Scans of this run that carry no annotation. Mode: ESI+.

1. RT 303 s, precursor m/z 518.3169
{104.0629, 20};
{124.9593, 8};
{146.9445, 8};
{184.0425, 100};
{185.0461, 5};
{195.0585, 5};
{313.2610, 9};
{459.2415, 32};
{460.2411, 7}

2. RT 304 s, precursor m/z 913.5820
{120.0422, 3};
{182.0870, 5};
{195.0574, 8};
{250.1397, 4};
{320.1485, 7};
{367.2598, 5};
{380.1652, 3};
{477.3065, 6};
{479.3554, 15};
{480.3664, 7};
{544.3359, 7};
{592.4330, 4};
{593.4482, 3};
{801.4902, 3};
{910.4401, 5};
{911.3908, 3};
{911.5452, 5};
{913.5818, 100}

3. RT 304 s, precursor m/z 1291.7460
{393.2283, 3};
{461.1980, 4};
{496.3328, 3};
{518.3146, 2};
{522.3526, 5};
{544.3376, 11};
{585.3479, 3};
{631.3209, 2};
{687.4107, 3};
{1289.7321, 4};
{1291.7433, 100}

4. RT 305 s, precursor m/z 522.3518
{86.0479, 5};
{104.0624, 22};
{124.9590, 6};
{184.0428, 100};
{185.0459, 6};
{522.3521, 16}

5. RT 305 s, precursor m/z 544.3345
{86.0485, 6};
{104.0623, 22};
{146.9455, 21};
{339.2743, 15};
{461.1985, 7};
{485.2580, 100};
{486.2613, 23};
{487.2597, 4};
{544.3351, 19}

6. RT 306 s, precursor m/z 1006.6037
{347.1841, 2};
{377.1670, 2};
{388.2162, 1};
{403.1917, 1};
{438.2816, 1};
{485.2599, 2};
{496.3425, 2};
{519.3456, 1};
{522.3499, 4};
{544.3381, 2};
{545.3344, 1};
{574.3478, 1};
{670.4084, 1};
{893.5064, 3};
{894.5262, 1};
{1002.5627, 1};
{1004.5998, 2};
{1006.6060, 100}

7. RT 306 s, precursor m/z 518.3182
{86.0467, 5};
{104.0627, 28};
{124.9595, 7};
{146.9449, 4};
{184.0429, 100};
{313.2554, 5};
{459.2427, 20};
{504.3381, 4}

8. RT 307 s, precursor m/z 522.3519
{86.0478, 6};
{104.0623, 23};
{124.9592, 8};
{184.0428, 100};
{185.0450, 7};
{522.3514, 12}

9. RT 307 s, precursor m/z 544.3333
{104.0625, 22};
{146.9454, 30};
{176.9543, 4};
{195.0604, 17};
{222.9346, 4};
{251.0671, 4};
{339.2751, 20};
{340.2772, 5};
{441.2340, 6};
{461.1969, 57};
{462.2024, 15};
{485.2562, 100};
{486.2649, 25};
{487.2669, 8};
{541.3063, 7};
{544.3363, 21}

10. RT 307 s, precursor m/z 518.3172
{86.0471, 4};
{104.0623, 26};
{124.9607, 8};
{146.9462, 5};
{184.0425, 100};
{195.0603, 5};
{258.0894, 4};
{313.2583, 7};
{459.2414, 25};
{460.2475, 7};
{473.1915, 9};
{518.3130, 5}

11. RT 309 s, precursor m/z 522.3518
{104.0629, 15};
{124.9591, 6};
{184.0429, 100};
{185.0468, 6};
{195.0593, 6};
{522.3540, 16}

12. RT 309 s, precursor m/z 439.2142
{95.0388, 4};
{104.9487, 4};
{160.0412, 4};
{160.9879, 8};
{176.9595, 45};
{194.9733, 4};
{195.0633, 5};
{320.2367, 7};
{437.1953, 7};
{439.2139, 100}

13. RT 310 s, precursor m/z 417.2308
{79.0045, 8};
{81.0207, 12};
{95.0399, 26};
{98.9390, 63};
{107.0408, 8};
{109.0581, 24};
{121.0610, 11};
{123.0776, 13};
{133.0635, 19};
{147.0808, 8};
{154.9747, 100};
{155.9822, 8};
{175.1137, 10};
{195.0583, 30};
{245.2056, 15};
{263.2147, 39};
{264.2162, 10};
{321.1316, 6}

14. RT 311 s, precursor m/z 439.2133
{107.9238, 5};
{160.9860, 5};
{176.9616, 36};
{195.0594, 14};
{273.0915, 4};
{437.1933, 15};
{439.2134, 100}

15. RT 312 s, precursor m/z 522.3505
{86.0486, 5};
{104.0623, 18};
{184.0428, 100};
{185.0447, 6};
{195.0581, 11};
{462.2142, 5};
{519.2587, 8};
{522.3538, 16}

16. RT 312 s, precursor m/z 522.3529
{86.0477, 4};
{104.0621, 16};
{124.9594, 7};
{184.0425, 100};
{185.0461, 6};
{195.0583, 8};
{437.1959, 5};
{462.2135, 4};
{504.3394, 4};
{522.3525, 16}

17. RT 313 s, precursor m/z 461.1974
{134.9645, 4};
{142.9752, 4};
{160.0424, 5};
{195.0594, 16};
{266.0914, 4};
{339.2710, 8};
{340.2782, 4};
{429.2125, 4};
{459.2408, 5};
{459.3185, 9};
{461.1961, 100}

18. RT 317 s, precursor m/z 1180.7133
{120.9485, 4};
{640.3228, 5};
{765.3248, 3};
{1177.6731, 5};
{1180.7125, 100}

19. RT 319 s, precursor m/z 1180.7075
{195.0584, 8};
{353.2028, 5};
{1177.6265, 6};
{1177.6953, 6};
{1180.7098, 100}

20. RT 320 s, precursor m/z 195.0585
{83.0109, 7};
{110.0279, 22};
{123.0018, 14};
{138.0282, 100};
{139.0310, 5};
{195.0586, 28}

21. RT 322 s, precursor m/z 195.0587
{83.0108, 6};
{110.0281, 24};
{123.0021, 15};
{138.0283, 100};
{139.0315, 6};
{195.0587, 31}

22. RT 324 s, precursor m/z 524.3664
{86.0480, 7};
{104.0625, 25};
{124.9594, 5};
{184.0432, 100};
{185.0477, 8};
{195.0574, 7};
{258.0906, 5};
{341.2914, 7};
{437.1943, 5};
{524.3685, 22}

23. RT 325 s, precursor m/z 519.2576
{86.0481, 4};
{104.0630, 8};
{104.9485, 2};
{124.9609, 1};
{132.9480, 1};
{163.0046, 3};
{184.0424, 15};
{195.0616, 5};
{268.9808, 2};
{307.0965, 2};
{437.1954, 13};
{438.1976, 3};
{517.2484, 1};
{517.3691, 17};
{519.2565, 100}

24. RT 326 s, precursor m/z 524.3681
{104.0624, 26};
{104.9477, 4};
{107.9231, 4};
{124.9592, 9};
{134.9657, 5};
{160.9836, 4};
{184.0422, 100};
{185.0453, 4};
{195.0552, 11};
{341.2922, 6};
{342.2967, 4};
{437.1931, 8};
{438.1964, 4};
{521.2619, 16};
{524.3685, 25}

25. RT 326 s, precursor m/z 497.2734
{104.9472, 7};
{120.9445, 7};
{134.9626, 12};
{137.0223, 6};
{160.0434, 6};
{184.0426, 13};
{186.9691, 5};
{195.0594, 22};
{385.1430, 6};
{441.2088, 23};
{442.2085, 7};
{497.2739, 100}

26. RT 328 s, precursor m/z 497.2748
{123.0074, 5};
{134.9674, 7};
{174.0280, 6};
{184.0462, 17};
{195.0588, 32};
{196.0644, 7};
{305.2309, 5};
{385.2780, 5};
{437.1942, 5};
{441.2065, 20};
{442.2067, 8};
{494.3662, 6};
{495.2936, 5};
{497.2763, 100}

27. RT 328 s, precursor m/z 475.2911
{195.0582, 7};
{251.0241, 37};
{252.0288, 6};
{307.0926, 47};
{308.0991, 4};
{363.1603, 35};
{364.1622, 11};
{473.3417, 100}

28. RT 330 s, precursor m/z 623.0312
{125.9501, 6};
{195.0595, 12};
{289.9236, 8};
{291.9192, 6};
{331.9366, 10};
{393.9576, 20};
{413.9675, 11};
{415.9621, 10};
{455.9792, 17};
{457.9750, 5};
{475.9881, 20};
{477.9820, 44};
{478.9851, 7};
{540.0021, 96};
{541.0075, 11};
{558.0144, 35};
{559.0294, 5};
{623.0311, 100}

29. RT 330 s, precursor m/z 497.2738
{134.9600, 3};
{195.0603, 9};
{385.1423, 3};
{441.2093, 26};
{442.2106, 8};
{495.1789, 3};
{495.2560, 4};
{497.2735, 100}

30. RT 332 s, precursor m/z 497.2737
{120.9471, 2};
{122.9994, 1};
{160.9834, 3};
{186.9624, 1};
{195.0585, 12};
{196.0636, 2};
{307.1392, 1};
{385.1405, 2};
{437.2054, 2};
{441.2111, 28};
{442.2133, 5};
{497.2734, 100}

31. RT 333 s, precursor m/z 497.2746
{107.9212, 1};
{128.9187, 1};
{134.9644, 3};
{195.0575, 8};
{235.1047, 2};
{309.1007, 3};
{385.1493, 3};
{441.2084, 25};
{442.2145, 7};
{443.2199, 1};
{494.3203, 2};
{495.2626, 1};
{497.2741, 100}

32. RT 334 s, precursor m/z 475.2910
{147.0803, 4};
{195.0602, 5};
{251.0238, 86};
{252.0309, 11};
{307.0921, 100};
{308.0966, 23};
{363.1596, 89};
{364.1635, 17};
{419.2278, 5};
{473.3370, 24}

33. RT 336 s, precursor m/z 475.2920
{133.0501, 5};
{134.9644, 5};
{147.0791, 6};
{148.9818, 5};
{160.9847, 6};
{162.9655, 6};
{195.0585, 14};
{196.0626, 6};
{228.9588, 8};
{251.0246, 97};
{252.0286, 9};
{307.0923, 100};
{308.0980, 14};
{363.1597, 58};
{364.1656, 23};
{365.1623, 6};
{419.2090, 5};
{473.3296, 28}

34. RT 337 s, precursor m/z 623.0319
{195.0575, 6};
{289.9252, 7};
{329.9369, 5};
{331.9401, 8};
{353.9393, 5};
{393.9588, 15};
{413.9666, 9};
{415.9632, 12};
{455.9792, 16};
{475.9851, 22};
{477.9837, 31};
{540.0029, 87};
{541.0074, 7};
{558.0164, 27};
{559.0161, 6};
{619.4489, 10};
{620.4451, 9};
{623.0333, 100}

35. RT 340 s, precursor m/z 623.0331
{195.0600, 9};
{289.9278, 5};
{331.9384, 8};
{351.9468, 7};
{393.9570, 14};
{413.9683, 9};
{415.9634, 12};
{455.9820, 18};
{475.9868, 18};
{477.9825, 36};
{478.9804, 6};
{540.0023, 86};
{541.0014, 10};
{558.0134, 26};
{619.4390, 30};
{620.4439, 39};
{621.4432, 10};
{623.0328, 100}

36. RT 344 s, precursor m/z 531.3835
{104.9490, 8};
{120.9461, 10};
{134.9634, 8};
{160.0410, 4};
{195.0586, 8};
{329.0718, 4};
{337.1880, 3};
{363.1589, 6};
{531.3856, 100}

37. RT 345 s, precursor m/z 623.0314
{195.0578, 12};
{289.9241, 6};
{331.9360, 6};
{351.9423, 5};
{373.9489, 6};
{393.9595, 11};
{413.9648, 7};
{415.9627, 9};
{455.9770, 17};
{475.9891, 16};
{477.9836, 27};
{478.9788, 5};
{540.0012, 76};
{541.0115, 7};
{558.0132, 34};
{559.0223, 5};
{620.4409, 5};
{623.0319, 100}

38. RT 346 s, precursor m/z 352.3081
{72.0281, 13};
{81.0178, 5};
{83.0369, 7};
{90.0432, 19};
{95.0389, 10};
{97.0566, 4};
{104.9471, 100};
{107.0410, 9};
{109.0583, 12};
{138.0285, 7};
{162.0150, 4};
{163.0048, 8};
{186.9656, 22};
{187.1162, 5};
{195.0578, 33};
{307.2479, 47};
{308.2452, 7};
{352.3104, 19}

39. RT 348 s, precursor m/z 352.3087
{72.0286, 15};
{81.0207, 6};
{90.0442, 16};
{93.0232, 4};
{95.0386, 8};
{104.9487, 100};
{163.0052, 6};
{186.9655, 23};
{195.0578, 6};
{257.1553, 4};
{307.2468, 26};
{308.2484, 4};
{352.3043, 13}

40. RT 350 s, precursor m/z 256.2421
{88.0286, 17};
{102.0457, 7};
{104.9483, 5};
{116.0649, 13};
{130.0849, 7};
{175.0049, 5};
{256.2415, 100}

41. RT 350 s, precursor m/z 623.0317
{125.9513, 4};
{195.0571, 10};
{287.9298, 4};
{289.9254, 5};
{351.9478, 7};
{353.9432, 6};
{393.9574, 21};
{413.9676, 17};
{415.9618, 11};
{455.9776, 9};
{457.9789, 6};
{475.9901, 14};
{476.9920, 4};
{477.9849, 32};
{540.0013, 83};
{541.0090, 9};
{558.0128, 35};
{623.0308, 100}

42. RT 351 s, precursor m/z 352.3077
{72.0297, 9};
{81.0191, 6};
{90.0430, 6};
{95.0388, 7};
{104.9477, 100};
{105.9524, 7};
{134.9648, 6};
{186.9641, 42};
{195.0583, 17};
{268.9768, 8};
{307.2462, 22};
{350.2736, 5};
{352.3114, 11}

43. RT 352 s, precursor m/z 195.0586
{83.0111, 7};
{110.0277, 22};
{123.0022, 14};
{138.0282, 100};
{139.0315, 5};
{195.0589, 29}

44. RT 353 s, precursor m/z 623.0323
{134.9671, 6};
{195.0599, 7};
{228.9567, 6};
{289.9232, 9};
{291.9260, 6};
{353.9378, 5};
{373.9493, 6};
{393.9586, 15};
{413.9656, 16};
{415.9594, 15};
{455.9772, 16};
{457.9753, 6};
{475.9923, 17};
{477.9834, 30};
{540.0013, 81};
{541.0049, 10};
{558.0149, 35};
{623.0311, 100}

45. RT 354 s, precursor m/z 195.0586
{83.0112, 5};
{108.9963, 4};
{110.0279, 23};
{123.0018, 13};
{138.0282, 100};
{139.0317, 6};
{195.0587, 27}

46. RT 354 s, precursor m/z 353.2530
{90.0448, 6};
{104.9478, 100};
{105.9565, 4};
{138.0270, 7};
{186.9637, 23};
{195.0589, 15};
{307.2517, 9}

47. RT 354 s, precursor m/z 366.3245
{67.0009, 4};
{81.0198, 6};
{95.0394, 11};
{104.9486, 6};
{109.0579, 9};
{119.0440, 5};
{120.9464, 15};
{121.0620, 6};
{134.9678, 5};
{137.0568, 4};
{139.0401, 5};
{195.0571, 8};
{307.2462, 100};
{308.2502, 19};
{366.3275, 16}

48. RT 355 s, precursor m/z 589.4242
{64.9259, 2};
{120.9449, 3};
{134.9613, 2};
{160.9841, 3};
{184.8584, 3};
{186.9610, 2};
{195.0589, 13};
{258.9736, 2};
{304.2468, 3};
{305.2483, 2};
{325.1959, 2};
{411.3556, 3};
{587.4141, 2};
{587.5441, 5};
{589.4274, 100}

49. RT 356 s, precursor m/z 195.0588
{83.0109, 6};
{110.0279, 23};
{123.0020, 13};
{138.0283, 100};
{139.0313, 5};
{195.0587, 27}

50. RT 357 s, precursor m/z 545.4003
{120.9440, 4};
{134.9643, 16};
{160.9831, 9};
{163.0050, 4};
{184.8585, 13};
{195.0607, 4};
{196.0720, 5};
{228.9581, 5};
{267.1028, 4};
{268.1576, 4};
{325.1939, 23};
{383.2058, 25};
{465.2248, 4};
{514.7159, 4};
{543.3008, 4};
{545.4008, 100}

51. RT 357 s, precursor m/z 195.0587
{83.0114, 7};
{108.9958, 4};
{110.0280, 25};
{123.0018, 14};
{138.0283, 100};
{139.0312, 5};
{195.0586, 27}

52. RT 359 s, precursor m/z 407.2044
{104.9475, 22};
{134.9672, 5};
{160.9847, 13};
{162.9604, 10};
{184.8570, 5};
{195.0559, 9};
{325.1965, 100};
{326.1983, 16}

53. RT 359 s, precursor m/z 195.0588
{83.0109, 6};
{108.9962, 4};
{110.0281, 24};
{123.0024, 15};
{138.0283, 100};
{139.0312, 6};
{195.0589, 27}

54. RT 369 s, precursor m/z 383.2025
{104.9481, 15};
{123.0000, 7};
{134.9657, 43};
{160.9844, 15};
{184.8581, 19};
{195.0588, 46};
{196.0613, 6};
{265.0882, 6};
{301.1959, 100};
{302.1976, 16};
{381.2606, 6}

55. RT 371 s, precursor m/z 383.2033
{104.9480, 17};
{134.9630, 22};
{160.9834, 6};
{176.9796, 5};
{184.8577, 14};
{195.0593, 17};
{217.0437, 5};
{301.1932, 100};
{302.1964, 13}

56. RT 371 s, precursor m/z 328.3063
{72.0293, 13};
{90.0443, 10};
{104.9468, 13};
{122.9998, 6};
{160.9840, 5};
{162.9684, 5};
{184.8584, 40};
{185.8596, 5};
{283.2428, 100};
{284.2489, 16};
{285.2534, 4};
{310.2896, 6};
{328.3027, 15}

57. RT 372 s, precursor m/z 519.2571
{134.9640, 4};
{160.9828, 4};
{184.8593, 10};
{185.8530, 4};
{186.9655, 5};
{195.0588, 6};
{242.8243, 4};
{279.1111, 2};
{301.1977, 4};
{359.2077, 2};
{516.2215, 2};
{517.3772, 2};
{519.2582, 100}

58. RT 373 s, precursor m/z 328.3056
{72.0282, 10};
{90.0442, 17};
{104.9494, 10};
{162.9638, 6};
{184.8591, 49};
{185.8597, 12};
{283.2445, 100};
{284.2526, 11};
{290.1439, 4};
{310.2985, 7};
{328.3072, 10}

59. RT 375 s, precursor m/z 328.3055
{72.0297, 19};
{80.8989, 7};
{90.0438, 12};
{162.9646, 8};
{184.8580, 62};
{185.8611, 5};
{283.2441, 100};
{284.2483, 23};
{328.3052, 14}

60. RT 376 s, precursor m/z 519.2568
{104.9449, 3};
{128.9129, 4};
{134.9646, 3};
{181.0488, 3};
{184.8572, 12};
{186.9648, 6};
{195.0592, 6};
{346.7776, 3};
{359.2013, 3};
{519.2576, 100}

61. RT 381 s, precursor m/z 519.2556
{104.9476, 3};
{120.9469, 4};
{134.9612, 4};
{162.8694, 3};
{184.0394, 2};
{184.8588, 15};
{186.9648, 3};
{195.0585, 8};
{271.9522, 3};
{459.3767, 3};
{479.2650, 3};
{517.3867, 4};
{519.2582, 100}

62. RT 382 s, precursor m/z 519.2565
{104.9484, 6};
{163.0067, 3};
{184.8598, 13};
{186.9667, 3};
{195.0570, 3};
{224.9896, 2};
{519.2572, 100}

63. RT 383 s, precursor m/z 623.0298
{184.8595, 18};
{195.0630, 10};
{289.9252, 8};
{331.9414, 10};
{393.9599, 12};
{413.9620, 6};
{415.9613, 13};
{455.9760, 9};
{457.9699, 5};
{475.9792, 19};
{477.9836, 25};
{478.9793, 5};
{540.0013, 86};
{540.9982, 7};
{558.0081, 28};
{580.4401, 15};
{621.4053, 5};
{623.0353, 100}

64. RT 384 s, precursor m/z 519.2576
{104.9476, 4};
{107.9245, 3};
{163.0048, 3};
{184.8568, 11};
{186.9646, 2};
{195.0576, 4};
{262.8523, 2};
{295.0957, 3};
{346.7695, 5};
{479.2624, 4};
{517.4203, 4};
{519.2575, 100}

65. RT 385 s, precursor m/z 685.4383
{134.9671, 4};
{184.8577, 13};
{195.0588, 9};
{346.7734, 6};
{519.2595, 29};
{520.2667, 6};
{683.4299, 5};
{685.4379, 100}

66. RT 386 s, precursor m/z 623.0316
{120.9473, 7};
{184.8576, 15};
{195.0583, 8};
{331.9364, 9};
{351.9438, 6};
{393.9626, 17};
{413.9698, 7};
{415.9647, 15};
{455.9782, 24};
{457.9757, 8};
{475.9868, 21};
{477.9826, 30};
{540.0040, 98};
{541.0075, 13};
{558.0133, 40};
{559.0206, 7};
{580.4306, 10};
{623.0315, 100}

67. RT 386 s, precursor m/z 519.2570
{104.9466, 3};
{134.9641, 5};
{184.8596, 16};
{186.9669, 8};
{195.0674, 2};
{196.9652, 3};
{266.8741, 3};
{296.8831, 4};
{519.2576, 100}

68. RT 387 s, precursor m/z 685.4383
{104.9490, 5};
{123.0015, 4};
{184.8589, 9};
{195.0600, 13};
{196.0524, 5};
{284.7959, 7};
{346.7684, 5};
{519.2597, 9};
{520.2600, 5};
{685.4376, 100}

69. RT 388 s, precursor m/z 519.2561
{118.9298, 3};
{120.9451, 3};
{134.9663, 3};
{162.8704, 2};
{182.8649, 2};
{184.8605, 18};
{399.0562, 4};
{519.2560, 100}

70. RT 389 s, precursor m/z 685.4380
{128.9138, 4};
{184.8593, 13};
{195.0600, 3};
{226.8521, 3};
{296.8842, 3};
{346.7736, 4};
{347.7802, 6};
{519.2593, 13};
{685.4399, 100}

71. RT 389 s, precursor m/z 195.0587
{83.0112, 8};
{110.0280, 22};
{123.0020, 13};
{138.0282, 100};
{139.0312, 6};
{195.0586, 29}

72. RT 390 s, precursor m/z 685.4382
{120.9472, 3};
{184.8575, 12};
{195.0582, 6};
{284.7937, 3};
{337.0924, 3};
{346.7686, 5};
{446.7045, 3};
{519.2574, 9};
{520.2582, 4};
{685.4409, 100}

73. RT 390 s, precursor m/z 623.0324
{184.8575, 14};
{195.0607, 13};
{265.1344, 10};
{289.9228, 6};
{331.9368, 21};
{351.9468, 7};
{393.9586, 11};
{413.9672, 13};
{415.9613, 13};
{455.9822, 14};
{475.9856, 22};
{477.9800, 26};
{478.9819, 8};
{493.9992, 9};
{540.0044, 80};
{540.9958, 9};
{558.0141, 32};
{623.0292, 100}

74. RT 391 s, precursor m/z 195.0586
{83.0109, 7};
{110.0280, 23};
{123.0019, 13};
{138.0283, 100};
{139.0311, 6};
{195.0585, 31}

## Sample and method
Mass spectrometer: impact HD
This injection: extract: 50% methanol in water; time: day 1; material: ground coffee culture extract; run type: medium control
Dataset: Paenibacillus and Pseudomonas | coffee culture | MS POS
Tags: Coffee, Microbial culture
